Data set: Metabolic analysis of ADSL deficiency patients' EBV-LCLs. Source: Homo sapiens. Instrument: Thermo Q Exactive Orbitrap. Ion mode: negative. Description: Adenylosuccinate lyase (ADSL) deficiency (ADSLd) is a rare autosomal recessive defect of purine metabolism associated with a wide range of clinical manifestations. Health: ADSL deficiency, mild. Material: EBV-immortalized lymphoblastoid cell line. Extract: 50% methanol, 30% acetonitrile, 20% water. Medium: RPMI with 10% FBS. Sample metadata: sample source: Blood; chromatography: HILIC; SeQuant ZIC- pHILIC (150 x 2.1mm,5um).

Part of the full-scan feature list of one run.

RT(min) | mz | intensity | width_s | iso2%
1.28 | 397.227 | 4.9e5 | 11 | -
1.28 | 425.259 | 4.7e5 | 9 | -
1.28 | 776.558 | 4.1e5 | 17 | -
1.28 | 772.530 | 3.3e5 | 12 | -
1.28 | 528.418 | 2.9e5 | 9 | -
1.28 | 291.200 | 2.7e5 | 11 | -
1.28 | 469.285 | 2.2e5 | 12 | -
1.28 | 513.310 | 1.5e5 | 9 | -
1.28 | 485.279 | 1.3e5 | 9 | -
1.28 | 319.231 | 1.2e5 | 7 | -
1.28 | 383.354 | 1.0e5 | 11 | -
1.28 | 387.185 | 9.9e4 | 7 | -
1.30 | 716.525 | 7.0e5 | 19 | 15
1.30 | 768.557 | 4.7e5 | 14 | -
1.30 | 673.482 | 3.3e5 | 22 | -
1.30 | 724.530 | 2.7e5 | 16 | -
1.30 | 700.530 | 2.5e5 | 19 | -
1.30 | 740.525 | 2.1e5 | 15 | -
1.30 | 305.216 | 2.1e5 | 10 | -
1.30 | 686.421 | 2.0e5 | 9 | -
1.30 | 321.174 | 1.9e5 | 9 | -
1.30 | 655.423 | 1.9e5 | 11 | -
1.30 | 726.544 | 1.3e5 | 21 | -
1.30 | 720.497 | 1.3e5 | 15 | -
1.30 | 721.503 | 1.2e5 | 9 | -
1.30 | 802.564 | 1.1e5 | 12 | -
1.30 | 644.600 | 1.1e5 | 6 | -
1.30 | 349.242 | 1.1e5 | 10 | -
1.30 | 671.467 | 1.0e5 | 6 | -
1.30 | 637.505 | 9.5e4 | 9 | -
1.30 | 79.956 | 9.3e4 | 7 | -
1.30 | 898.619 | 9.0e4 | 10 | -
1.30 | 388.253 | 9.0e4 | 6 | -
1.30 | 365.237 | 5.4e4 | 6 | -
1.32 | 722.514 | 6.9e5 | 16 | -
1.32 | 668.433 | 6.4e5 | 10 | -
1.32 | 844.573 | 6.4e5 | 17 | -
1.32 | 321.221 | 3.9e5 | 10 | -
1.32 | 714.509 | 3.5e5 | 19 | -
1.32 | 868.573 | 3.1e5 | 15 | -
1.32 | 313.079 | 2.5e5 | 12 | -
1.32 | 279.128 | 2.1e5 | 7 | -
1.32 | 738.508 | 2.0e5 | 10 | -
1.32 | 762.509 | 2.0e5 | 16 | -
1.32 | 700.438 | 1.8e5 | 9 | -
1.32 | 873.607 | 1.8e5 | 19 | -
1.32 | 645.451 | 1.6e5 | 21 | -
1.32 | 894.587 | 1.6e5 | 14 | -
1.32 | 327.149 | 1.6e5 | 7 | -
1.32 | 850.610 | 1.6e5 | 22 | -
1.32 | 355.322 | 1.5e5 | 9 | -
1.32 | 96.959 | 1.4e5 | 9 | -
1.32 | 866.557 | 1.4e5 | 19 | -
1.32 | 714.454 | 1.3e5 | 7 | -
1.32 | 556.449 | 1.2e5 | 9 | -
1.32 | 130.931 | 1.2e5 | 52 | -
1.32 | 684.427 | 9.8e4 | 9 | -
1.32 | 826.562 | 9.6e4 | 14 | -
1.32 | 808.669 | 8.4e4 | 11 | -
1.34 | 374.226 | 3.7e5 | 19 | -
1.34 | 870.588 | 3.5e5 | 21 | -
1.34 | 297.244 | 2.9e5 | 10 | -
1.34 | 842.557 | 2.7e5 | 21 | -
1.34 | 806.557 | 2.6e5 | 19 | -
1.34 | 269.249 | 2.6e5 | 12 | -
1.34 | 299.260 | 2.2e5 | 11 | -
1.34 | 896.604 | 1.4e5 | 16 | -
1.34 | 326.234 | 1.2e5 | 14 | -
1.34 | 508.474 | 1.1e5 | 10 | -
1.34 | 267.233 | 1.0e5 | 7 | -
1.34 | 342.229 | 9.8e4 | 7 | -
1.34 | 892.572 | 9.2e4 | 7 | -
1.34 | 397.333 | 7.5e4 | 7 | -
1.37 | 251.096 | 6.6e5 | 7 | -
1.37 | 253.218 | 5.1e5 | 20 | -
1.37 | 241.218 | 4.8e5 | 12 | -
1.37 | 185.082 | 4.3e5 | 12 | -
1.37 | 745.560 | 3.5e5 | 25 | -
1.37 | 874.619 | 2.8e5 | 21 | -
1.37 | 271.228 | 2.8e5 | 10 | -
1.37 | 269.212 | 2.5e5 | 10 | -
1.37 | 804.578 | 2.4e5 | 16 | -
1.37 | 688.494 | 2.3e5 | 22 | -
1.37 | 213.186 | 2.2e5 | 12 | -
1.37 | 309.280 | 1.9e5 | 14 | -
1.37 | 248.080 | 1.8e5 | 6 | -
1.37 | 646.616 | 1.8e5 | 11 | -
1.37 | 811.499 | 1.8e5 | 12 | -
1.37 | 834.588 | 1.7e5 | 16 | -
1.37 | 209.086 | 1.6e5 | 5 | -
1.37 | 534.490 | 1.5e5 | 11 | -
1.37 | 830.594 | 1.5e5 | 21 | -
1.37 | 207.139 | 1.5e5 | 12 | -
1.37 | 832.573 | 1.3e5 | 20 | -
1.37 | 854.594 | 1.2e5 | 11 | -
1.37 | 832.609 | 1.1e5 | 17 | -
1.37 | 369.301 | 1.0e5 | 10 | -
1.37 | 256.192 | 9.6e4 | 10 | -
1.37 | 828.577 | 8.8e4 | 15 | -
1.37 | 856.609 | 7.4e4 | 7 | -
1.39 | 390.240 | 6.8e5 | 14 | -
1.39 | 420.251 | 5.6e5 | 14 | -
1.39 | 417.251 | 4.5e5 | 14 | -
1.39 | 778.563 | 3.7e5 | 20 | -
1.39 | 872.604 | 3.4e5 | 17 | -
1.39 | 806.593 | 3.4e5 | 20 | -
1.39 | 93.564 | 2.4e5 | 14 | -
1.39 | 388.157 | 1.8e5 | 12 | -
1.39 | 241.145 | 1.3e5 | 12 | -
1.39 | 311.100 | 1.2e5 | 7 | -
1.39 | 313.239 | 1.2e5 | 9 | -
1.39 | 816.542 | 1.1e5 | 20 | -
1.39 | 307.264 | 1.0e5 | 16 | -
1.41 | 767.530 | 5.7e5 | 12 | -
1.41 | 315.254 | 1.9e5 | 9 | -
1.41 | 843.560 | 1.7e5 | 12 | -
1.41 | 780.542 | 1.6e5 | 16 | -
1.41 | 358.213 | 1.3e5 | 15 | -
1.41 | 781.582 | 9.6e4 | 20 | -
1.41 | 225.186 | 8.8e4 | 9 | -
1.41 | 873.671 | 8.4e4 | 20 | -
1.41 | 311.223 | 7.8e4 | 9 | -
1.41 | 235.134 | 6.9e4 | 16 | -
1.43 | 253.145 | 5.2e5 | 11 | -
1.43 | 239.060 | 4.6e5 | 20 | -
1.43 | 374.265 | 3.7e5 | 17 | -
1.43 | 599.321 | 2.6e5 | 11 | -
1.43 | 269.140 | 2.2e5 | 12 | -
1.43 | 193.100 | 2.1e5 | 6 | -
1.43 | 311.187 | 2.0e5 | 11 | -
1.43 | 374.322 | 1.7e5 | 17 | -
1.43 | 860.607 | 1.4e5 | 20 | -
1.43 | 807.561 | 1.3e5 | 16 | -
1.43 | 867.561 | 9.4e4 | 10 | -
1.43 | 396.227 | 8.2e4 | 9 | -
1.43 | 289.179 | 7.8e4 | 10 | -
1.43 | 72.009 | 6.2e4 | 12 | -
1.45 | 239.129 | 1.7e5 | 25 | -
1.45 | 374.167 | 1.7e5 | 11 | -
1.45 | 597.306 | 1.2e5 | 9 | -
1.45 | 213.150 | 1.2e5 | 11 | -
1.45 | 374.313 | 1.1e5 | 9 | -
1.45 | 219.185 | 1.1e5 | 36 | -
1.45 | 482.255 | 1.0e5 | 16 | -
1.45 | 169.123 | 8.5e4 | 32 | -
1.45 | 330.172 | 8.2e4 | 11 | -
1.45 | 295.228 | 8.1e4 | 16 | -
1.47 | 480.310 | 4.3e5 | 11 | -
1.47 | 211.134 | 3.0e5 | 11 | -
1.47 | 205.160 | 2.9e5 | 17 | -
1.47 | 498.290 | 2.0e5 | 9 | -
1.47 | 780.577 | 1.9e5 | 22 | -
1.47 | 155.108 | 1.8e5 | 15 | -
1.47 | 410.222 | 1.1e5 | 37 | -
1.47 | 483.262 | 9.8e4 | 11 | -
1.47 | 221.155 | 8.0e4 | 11 | -
1.49 | 708.345 | 2.7e5 | 6 | -
1.49 | 273.135 | 1.8e5 | 15 | -
1.49 | 478.295 | 1.8e5 | 9 | -
1.49 | 464.315 | 1.4e5 | 11 | -
1.49 | 452.279 | 1.0e5 | 10 | -
1.49 | 466.331 | 9.6e4 | 6 | -
1.49 | 462.300 | 6.4e4 | 8 | -
1.49 | 568.363 | 5.9e4 | 6 | -
1.49 | 255.160 | 5.3e4 | 9 | -
1.51 | 584.358 | 2.6e5 | 10 | -
1.51 | 436.284 | 2.4e5 | 11 | -
1.51 | 283.155 | 1.3e5 | 20 | -
1.51 | 153.092 | 1.1e5 | 27 | -
1.51 | 303.233 | 8.6e4 | 41 | -
1.51 | 163.076 | 7.3e4 | 10 | -
1.51 | 120.067 | 7.2e4 | 12 | -
1.51 | 113.036 | 6.7e4 | 10 | -
1.51 | 540.332 | 6.2e4 | 6 | -
1.51 | 97.030 | 5.9e4 | 9 | -
1.53 | 556.326 | 4.1e5 | 10 | -
1.53 | 307.112 | 3.2e5 | 6 | -
1.53 | 582.342 | 2.1e5 | 12 | -
1.53 | 448.308 | 1.5e5 | 6 | -
1.53 | 374.175 | 1.5e5 | 21 | -
1.53 | 185.118 | 1.3e5 | 19 | -
1.53 | 166.040 | 1.1e5 | 20 | -
1.53 | 255.124 | 1.1e5 | 20 | -
1.53 | 211.098 | 1.0e5 | 30 | -
1.53 | 225.113 | 8.3e4 | 17 | -
1.53 | 438.300 | 7.6e4 | 8 | -
1.53 | 237.114 | 7.5e4 | 10 | -
1.55 | 125.900 | 2.9e5 | 19 | -
1.55 | 542.347 | 8.1e4 | 9 | -
1.55 | 305.249 | 8.0e4 | 31 | -
1.55 | 209.082 | 6.8e4 | 32 | -
1.57 | 229.108 | 1.8e5 | 10 | -
1.57 | 213.113 | 8.3e4 | 21 | -
1.57 | 253.108 | 8.2e4 | 17 | -
1.57 | 329.161 | 8.0e4 | 12 | -
1.57 | 151.076 | 6.2e4 | 20 | -
1.59 | 171.103 | 6.1e5 | 10 | -
1.59 | 175.098 | 9.0e4 | 5 | -
1.59 | 612.376 | 7.6e4 | 15 | -
1.61 | 125.900 | 2.7e5 | 7 | -
